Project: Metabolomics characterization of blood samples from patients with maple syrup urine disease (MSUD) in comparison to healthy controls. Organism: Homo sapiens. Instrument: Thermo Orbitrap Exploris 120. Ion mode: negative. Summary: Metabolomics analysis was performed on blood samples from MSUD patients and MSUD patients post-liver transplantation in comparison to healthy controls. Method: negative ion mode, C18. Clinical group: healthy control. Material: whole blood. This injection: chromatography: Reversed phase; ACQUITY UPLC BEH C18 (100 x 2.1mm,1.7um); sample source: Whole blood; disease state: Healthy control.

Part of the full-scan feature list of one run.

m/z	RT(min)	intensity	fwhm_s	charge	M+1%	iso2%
192.001	0.56	1.6e5	2	-	-	-
333.094	0.56	1.5e5	2	-	-	-
353.006	0.56	1.5e5	3	-	-	-
146.082	0.56	1.4e5	3	-	-	-
387.955	0.56	9.4e4	3	-	-	-
256.966	0.56	8.6e4	5	-	-	-
117.976	0.56	8.0e4	4	-	-	-
197.068	0.56	5.4e5	3	-	-	-
118.051	0.56	5.3e5	6	-	-	-
253.999	0.56	4.1e5	2	-	-	-
208.964	0.56	4.1e5	2	-	-	-
228.085	0.56	4.0e5	1	-	-	-
278.044	0.56	4.0e5	2	-	-	-
174.030	0.56	3.8e5	2	-	-	-
181.070	0.56	3.2e5	2	-	-	-
192.990	0.56	3.1e5	2	-	-	-
171.008	0.56	2.6e5	3	-	-	-
303.050	0.56	2.3e5	3	-	-	-
420.932	0.56	2.0e5	4	-	-	-
142.999	0.56	1.9e5	4	-	-	-
96.960	0.56	1.9e5	5	-	-	-
262.070	0.56	1.8e5	2	-	-	-
99.009	0.56	1.8e5	2	-	-	-
238.025	0.56	1.7e5	1	-	-	-
156.995	0.56	1.6e5	5	-	-	-
340.864	0.56	1.5e5	3	-	-	-
295.067	0.56	1.5e5	2	-	-	-
268.104	0.56	1.1e5	2	-	-	-
147.019	0.56	1.1e5	102	-	-	-
173.005	0.56	1.0e5	1	-	-	-
492.907	0.56	9.9e4	3	-	-	-
292.966	0.56	9.6e4	4	-	-	-
518.910	0.56	6.5e4	2	-	-	-
148.044	0.56	5.4e5	2	-	-	-
351.008	0.56	5.4e5	4	-	-	-
173.009	0.56	4.8e5	4	-	-	-
322.955	0.56	4.7e5	5	-	-	-
366.986	0.56	4.5e5	3	-	-	-
335.035	0.56	2.9e5	4	-	-	-
217.012	0.56	2.6e5	3	-	-	-
360.130	0.56	2.5e5	2	-	-	-
247.045	0.56	2.4e5	2	-	-	-
217.035	0.56	2.4e5	3	-	-	-
354.943	0.56	2.1e5	4	-	-	-
443.915	0.56	1.9e5	4	-	-	-
306.853	0.56	1.8e5	4	-	-	-
205.035	0.56	1.8e5	3	-	-	-
263.041	0.56	1.7e5	3	-	-	-
91.029	0.56	1.5e5	5	-	-	-
376.840	0.56	1.4e5	3	-	-	-
370.885	0.56	1.3e5	5	-	-	-
164.954	0.56	1.1e5	4	-	-	-
428.875	0.56	1.1e5	4	-	-	-
315.095	0.56	1.1e5	1	-	-	-
325.162	0.56	1.0e5	2	-	-	-
241.093	0.56	1.0e5	4	-	-	-
464.964	0.56	1.0e5	2	-	-	-
210.983	0.56	1.0e5	4	-	-	-
368.985	0.56	9.7e4	1	-	-	-
243.075	0.56	7.9e4	4	-	-	-
338.770	0.56	7.7e4	3	-	-	-
102.056	0.56	7.2e4	2	-	-	-
352.945	0.57	6.6e5	5	-	-	-
241.012	0.57	3.5e5	5	-	-	-
328.107	0.57	2.9e5	2	-	-	-
157.012	0.57	2.7e5	4	-	-	-
296.953	0.57	2.5e5	5	-	-	-
330.034	0.57	2.1e5	3	-	-	-
298.911	0.57	1.9e5	4	-	-	-
388.856	0.57	1.8e5	4	-	-	-
154.928	0.57	1.6e5	5	-	-	-
132.030	0.57	1.6e5	4	-	-	-
290.879	0.57	1.5e5	5	-	-	-
440.919	0.57	1.4e5	2	-	-	-
633.127	0.57	1.3e5	3	-	-	-
291.083	0.57	1.2e5	3	-	-	-
483.934	0.57	1.2e5	4	-	-	-
671.083	0.57	1.1e5	3	-	-	-
352.997	0.57	1.1e5	3	-	-	-
136.942	0.57	1.0e5	4	-	-	-
230.047	0.57	9.9e4	2	-	-	-
433.012	0.57	9.6e4	2	-	-	-
402.963	0.57	9.5e4	2	-	-	-
304.906	0.57	9.0e4	3	-	-	-
278.077	0.57	8.6e4	5	-	-	-
98.939	0.57	7.8e4	6	-	-	-
181.966	0.57	7.6e4	6	-	-	-
494.865	0.57	7.1e4	3	-	-	-
390.854	0.57	6.6e4	2	-	-	-
709.039	0.57	6.4e4	2	-	-	-
390.943	0.57	6.0e4	2	-	-	-
286.934	0.57	4.2e5	4	-	-	-
349.004	0.57	2.7e5	4	-	-	-
329.109	0.57	2.1e5	4	-	-	-
314.924	0.57	2.0e5	5	-	-	-
324.890	0.57	1.9e5	3	-	-	-
325.125	0.57	1.7e5	4	-	-	-
156.987	0.57	1.6e5	5	-	-	-
297.119	0.57	1.5e5	3	-	-	-
282.937	0.57	1.2e5	4	-	-	-
164.012	0.57	1.2e5	3	-	-	-
242.790	0.57	1.2e5	5	-	-	-
372.882	0.57	1.2e5	3	-	-	-
308.940	0.57	1.1e5	5	-	-	-
398.885	0.57	1.1e5	3	-	-	-
274.905	0.57	1.1e5	2	-	-	-
198.976	0.57	1.1e5	5	-	-	-
378.956	0.57	1.1e5	4	-	-	-
396.927	0.57	1.0e5	5	-	-	-
176.010	0.57	1.0e5	4	-	-	-
280.812	0.57	1.0e5	5	-	-	-
324.954	0.57	9.6e4	5	-	-	-
300.908	0.57	9.5e4	4	-	-	-
186.038	0.57	9.2e4	4	-	-	-
105.019	0.57	8.7e4	5	-	-	-
446.815	0.57	8.1e4	2	-	-	-
229.023	0.57	7.2e4	5	-	-	-
213.086	0.57	7.2e4	3	-	-	-
320.997	0.58	7.7e5	5	-	-	-
312.927	0.58	4.7e5	5	-	-	-
187.001	0.58	4.2e5	5	-	-	-
306.981	0.58	3.5e5	4	-	-	-
217.048	0.58	3.3e5	7	-	-	-
96.922	0.58	3.3e5	4	-	-	-
165.040	0.58	3.2e5	5	-	-	-
112.896	0.58	3.1e5	5	-	-	-
347.003	0.58	3.0e5	3	-	-	-
288.882	0.58	2.3e5	4	-	-	-
316.723	0.58	2.3e5	4	-	-	-
412.901	0.58	2.0e5	4	-	-	-
174.002	0.58	1.8e5	3	-	-	-
304.856	0.58	1.8e5	4	-	-	-
330.898	0.58	1.8e5	4	-	-	-
318.720	0.58	1.8e5	4	-	-	-
450.922	0.58	1.7e5	4	-	-	-
332.697	0.58	1.6e5	3	-	-	-
156.987	0.58	1.6e5	4	-	-	-
426.877	0.58	1.6e5	4	-	-	-
364.812	0.58	1.5e5	3	-	-	-
272.908	0.58	1.3e5	4	-	-	-
184.832	0.58	1.3e5	5	-	-	-
360.866	0.58	1.3e5	3	-	-	-
362.815	0.58	1.2e5	3	-	-	-
408.967	0.58	1.2e5	3	-	-	-
384.959	0.58	1.2e5	3	-	-	-
532.925	0.58	1.2e5	3	-	-	-
257.934	0.58	1.2e5	2	-	-	-
448.987	0.58	1.2e5	2	-	-	-
320.717	0.58	1.1e5	4	-	-	-
274.866	0.58	1.1e5	3	-	-	-
282.809	0.58	1.1e5	4	-	-	-
356.869	0.58	1.0e5	3	-	-	-
388.817	0.58	1.0e5	3	-	-	-
260.762	0.58	1.0e5	4	-	-	-
340.767	0.58	1.0e5	4	-	-	-
461.887	0.58	1.0e5	4	-	-	-
159.992	0.58	9.6e4	5	-	-	-
392.938	0.58	9.5e4	6	-	-	-
388.985	0.58	9.5e4	3	-	-	-
324.793	0.58	9.3e4	4	-	-	-
292.838	0.58	9.1e4	2	-	-	-
468.862	0.58	8.7e4	3	-	-	-
330.700	0.58	8.4e4	4	-	-	-
398.822	0.58	8.2e4	2	-	-	-
346.841	0.58	7.8e4	4	-	-	-
414.796	0.58	7.0e4	2	-	-	-
568.837	0.58	6.6e4	2	-	-	-
171.028	0.58	7.0e5	5	-	-	-
146.983	0.58	4.7e5	4	-	-	-
376.945	0.58	4.7e5	4	-	-	-
104.035	0.58	4.2e5	7	-	-	-
434.948	0.58	3.8e5	4	-	-	-
168.991	0.58	3.3e5	4	-	-	-
305.023	0.58	3.3e5	4	-	-	-
271.103	0.58	3.0e5	3	-	-	-
276.077	0.58	2.1e5	6	-	-	-
148.980	0.58	2.0e5	3	-	-	-
78.959	0.58	2.0e5	4	-	-	-
386.859	0.58	2.0e5	4	-	-	-
396.888	0.58	1.9e5	4	-	-	-
230.923	0.58	1.7e5	5	-	-	-
403.000	0.58	1.7e5	3	-	-	-
380.914	0.58	1.5e5	4	-	-	-
412.862	0.58	1.5e5	3	-	-	-
112.897	0.58	1.5e5	5	-	-	-
182.835	0.58	1.5e5	5	-	-	-
172.986	0.58	1.4e5	5	-	-	-
131.944	0.58	1.4e5	6	-	-	-
300.749	0.58	1.4e5	5	-	-	-
243.968	0.58	1.3e5	4	-	-	-
256.767	0.58	1.3e5	4	-	-	-
266.835	0.58	1.3e5	4	-	-	-
334.694	0.58	1.2e5	4	-	-	-
298.752	0.58	1.2e5	4	-	-	-
687.056	0.58	1.1e5	3	-	-	-
372.843	0.58	1.1e5	4	-	-	-
404.830	0.58	1.1e5	5	-	-	-
219.978	0.58	1.1e5	2	-	-	-
436.906	0.58	1.0e5	4	-	-	-
243.009	0.58	9.9e4	5	-	-	-
352.010	0.58	9.8e4	3	-	-	-
516.951	0.58	9.8e4	4	-	-	-
486.833	0.58	9.6e4	4	-	-	-
337.975	0.58	9.6e4	5	-	-	-
156.028	0.58	9.6e4	3	-	-	-
508.881	0.58	9.5e4	3	-	-	-
168.858	0.58	9.2e4	4	-	-	-
298.950	0.58	9.2e4	4	-	-	-
129.006	0.58	8.9e4	6	-	-	-
294.960	0.58	8.6e4	6	-	-	-
348.799	0.58	7.7e4	2	-	-	-
290.861	0.58	7.5e4	4	-	-	-
517.848	0.58	7.0e4	2	-	-	-
344.849	0.58	6.8e4	4	-	-	-
369.983	0.59	4.4e5	4	-	-	-
310.151	0.59	3.4e5	4	-	-	-
298.114	0.59	3.0e5	4	-	-	-
170.902	0.59	2.8e5	5	-	-	-
229.012	0.59	2.2e5	5	-	-	-
360.971	0.59	2.1e5	4	-	-	-
186.046	0.59	2.1e5	5	-	-	-
178.973	0.59	1.9e5	4	-	-	-
284.099	0.59	1.8e5	4	-	-	-
258.764	0.59	1.6e5	4	-	-	-
166.975	0.59	1.6e5	4	-	-	-
348.838	0.59	1.3e5	4	-	-	-
484.836	0.59	1.3e5	2	-	-	-
219.045	0.59	1.1e5	3	-	-	-
240.793	0.59	9.9e4	4	-	-	-
244.787	0.59	9.8e4	2	-	-	-
368.893	0.59	9.2e4	5	-	-	-
134.047	0.59	8.9e4	2	-	-	-
374.841	0.59	8.5e4	5	-	-	-
168.028	0.59	7.6e4	3	-	-	-
192.959	0.59	7.4e4	3	-	-	-
378.789	0.59	7.1e4	2	-	-	-
184.986	0.59	6.4e4	2	-	-	-
254.968	0.59	4.1e5	6	-	-	-
394.930	0.59	2.4e5	4	-	-	-
218.995	0.59	1.8e5	4	-	-	-
101.934	0.59	1.6e5	6	-	-	-
314.726	0.59	1.5e5	4	-	-	-
386.960	0.59	1.5e5	4	-	-	-
241.960	0.59	1.1e5	3	-	-	-
450.877	0.59	9.8e4	2	-	-	-
146.065	0.59	8.8e4	4	-	-	-
242.923	0.59	8.8e4	4	-	-	-
340.927	0.59	8.5e4	2	-	-	-
316.882	0.59	8.0e4	3	-	-	-
204.004	0.59	7.9e4	2	-	-	-
380.786	0.59	7.8e4	4	-	-	-
169.012	0.59	7.2e4	5	-	-	-
493.895	0.59	7.2e4	3	-	-	-
459.890	0.60	1.9e5	4	-	-	-
213.049	0.60	9.4e4	6	-	-	-
219.034	0.60	7.9e4	3	-	-	-
224.023	0.60	7.6e4	4	-	-	-
74.962	0.60	6.3e4	4	-	-	-
467.960	0.60	1.3e5	4	-	-	-
172.899	0.60	1.1e5	4	-	-	-
128.950	0.60	6.0e4	4	-	-	-
204.020	0.60	3.7e5	3	-	-	-
188.046	0.60	3.4e5	4	-	-	-
190.043	0.60	9.5e4	4	-	-	-
172.002	0.60	9.2e4	5	-	-	-
102.056	0.60	7.4e4	2	-	-	-
230.062	0.60	6.8e4	4	-	-	-
239.997	0.60	6.4e4	3	-	-	-
228.064	0.61	7.8e5	3	-	-	-
186.887	0.61	1.0e5	3	-	-	-
430.930	0.61	4.8e4	4	-	-	-
212.090	0.61	6.6e5	3	1	7	-
206.017	0.61	1.3e5	3	-	-	-
310.068	0.61	9.9e4	2	-	-	-
212.927	0.61	8.2e4	4	-	-	-
311.982	0.61	5.0e4	55	-	-	-
171.947	0.62	2.7e5	5	-	-	-
161.022	0.62	9.8e4	11	-	-	-
73.029	0.62	4.6e4	5	-	-	-
312.130	0.62	4.5e4	2	-	-	-
217.037	0.62	9.6e4	2	-	-	-
184.098	0.62	5.7e4	3	-	-	-
238.025	0.62	4.6e4	3	-	-	-
212.928	0.63	9.9e4	3	-	-	-
242.052	0.63	9.9e4	5	-	-	-
98.967	0.63	6.5e4	4	-	-	-
163.840	0.63	6.5e4	2	-	-	-
130.958	0.63	6.5e4	3	-	-	-
310.934	0.63	5.8e4	4	-	-	-
189.007	0.63	5.4e4	1	-	-	-
80.917	0.63	7.5e5	1	-	-	-
165.837	0.63	5.5e4	2	-	-	-
414.956	0.63	5.2e4	3	-	-	-
200.054	0.63	4.6e4	3	-	-	-
332.953	0.64	1.4e5	6	-	-	-
189.882	0.64	6.1e4	2	-	-	-
85.029	0.64	5.2e4	3	-	-	-
238.039	0.64	4.9e4	2	-	-	-
211.929	0.64	3.2e5	3	-	-	-
210.931	0.64	2.9e5	6	-	-	-
113.024	0.64	2.1e5	1	-	-	-
366.109	0.64	1.9e5	3	-	-	-
316.979	0.64	1.1e5	5	-	-	-
187.885	0.64	9.5e4	3	-	-	-
431.928	0.64	6.7e4	3	-	-	-
214.924	0.64	6.3e4	3	-	-	-
114.980	0.64	5.9e4	2	-	-	-
156.996	0.64	5.3e4	3	-	-	-
84.991	0.64	5.1e4	2	-	-	-
278.986	0.64	4.5e4	1	-	-	-
118.970	0.65	3.9e5	2	-	-	-
141.021	0.65	1.1e5	2	-	-	-
156.987	0.65	1.0e5	1	-	-	-
319.935	0.65	6.4e4	4	-	-	-
417.912	0.65	4.6e4	2	-	-	-
99.006	0.65	1.9e5	6	-	-	-
317.977	0.65	1.8e5	3	-	-	-
333.951	0.65	1.6e5	4	-	-	-
213.926	0.65	1.3e5	4	-	-	-
181.995	0.65	8.6e4	3	-	-	-
200.033	0.65	8.6e4	2	-	-	-
279.039	0.65	5.9e4	2	-	-	-
334.948	0.65	5.5e4	4	-	-	-
271.001	0.65	4.8e4	2	-	-	-
302.963	0.65	4.8e4	3	-	-	-
216.047	0.65	4.6e4	2	-	-	-
88.040	0.65	7.8e5	1	-	-	-
138.056	0.65	4.0e5	1	1	9	-
198.075	0.65	3.5e5	2	-	-	-
190.054	0.65	2.0e5	1	-	-	-
278.044	0.65	1.8e5	2	-	-	-
264.028	0.65	8.6e4	2	-	-	-
218.022	0.65	6.5e4	1	-	-	-
209.046	0.65	5.8e4	1	-	-	-
248.054	0.65	5.3e4	1	-	-	-
246.021	0.65	5.1e4	1	-	-	-
95.025	0.65	4.8e4	5	-	-	-
187.098	0.66	3.1e5	2	-	-	-
373.209	0.66	2.1e5	2	1	17	-
182.046	0.66	1.2e5	2	-	-	-
210.983	0.66	5.4e4	3	-	-	-
226.072	0.66	4.8e4	2	-	-	-
137.036	0.66	4.6e4	2	-	-	-
115.040	0.66	2.2e5	6	-	-	-
117.929	0.66	1.8e5	5	-	-	-
166.994	0.66	1.7e5	35	-	-	-
157.901	0.66	1.6e5	1	-	-	-
181.051	0.66	1.0e5	2	-	-	-
143.071	0.66	8.3e4	3	-	-	-
152.072	0.66	7.5e4	3	-	-	-
137.892	0.66	7.2e4	5	-	-	-
278.981	0.67	1.2e5	1	-	-	-
132.900	0.67	1.1e5	5	-	-	-
229.058	0.67	6.1e4	5	-	-	-
177.023	0.67	4.7e4	1	-	-	-
292.034	0.67	4.6e4	2	-	-	-
234.957	0.67	2.4e5	2	-	-	-
66.010	0.67	1.9e5	16	-	-	-
281.971	0.67	1.1e5	2	-	-	-
165.042	0.67	7.7e4	2	-	-	-
239.033	0.67	5.6e4	2	-	-	-
254.067	0.67	4.9e4	2	-	-	-
418.129	0.68	5.2e4	2	-	-	-
164.072	0.68	6.4e5	3	1	10	-
127.001	0.68	4.5e5	5	-	-	-
190.054	0.68	4.4e5	2	1	7	5
306.049	0.68	1.2e5	3	1	13	40
272.099	0.68	7.7e4	2	-	-	-
142.925	0.68	7.1e4	14	-	-	-
121.030	0.68	6.1e4	6	-	-	-
136.892	0.69	6.7e5	4	-	-	-
159.939	0.69	5.3e5	2	-	-	-
161.936	0.69	2.2e5	11	-	-	-
191.108	0.69	2.1e5	2	1	12	-
135.895	0.69	2.1e5	2	-	-	-
307.047	0.69	2.0e5	2	1	13	-
114.934	0.69	1.8e5	2	-	-	-
293.032	0.69	1.0e5	3	-	-	-
235.098	0.69	9.1e4	1	-	-	-
289.980	0.69	8.6e4	2	-	-	-
411.130	0.69	6.4e4	2	-	-	-
162.934	0.69	6.2e4	11	-	-	-
230.013	0.69	5.9e4	1	-	-	-
188.013	0.69	4.6e4	9	-	-	-
238.913	0.69	2.9e5	8	-	-	-
194.906	0.69	1.4e5	8	-	-	-
359.125	0.69	8.7e4	2	-	-	-
237.916	0.69	7.1e4	5	-	-	-
174.955	0.69	3.0e5	3	-	-	-
176.950	0.69	1.3e5	4	-	-	-
118.927	0.69	1.1e5	2	-	-	-
99.926	0.69	5.2e4	4	-	-	-
114.934	0.71	2.2e5	2	-	-	-
89.024	0.72	5.0e5	5	-	-	-
176.970	0.72	1.7e5	8	-	-	-
118.927	0.72	1.3e5	2	-	-	-
189.007	0.72	9.2e4	10	-	-	-
220.960	0.72	4.2e5	5	-	-	-
142.975	0.72	1.6e5	6	-	-	-
121.030	0.72	5.8e4	2	-	-	-
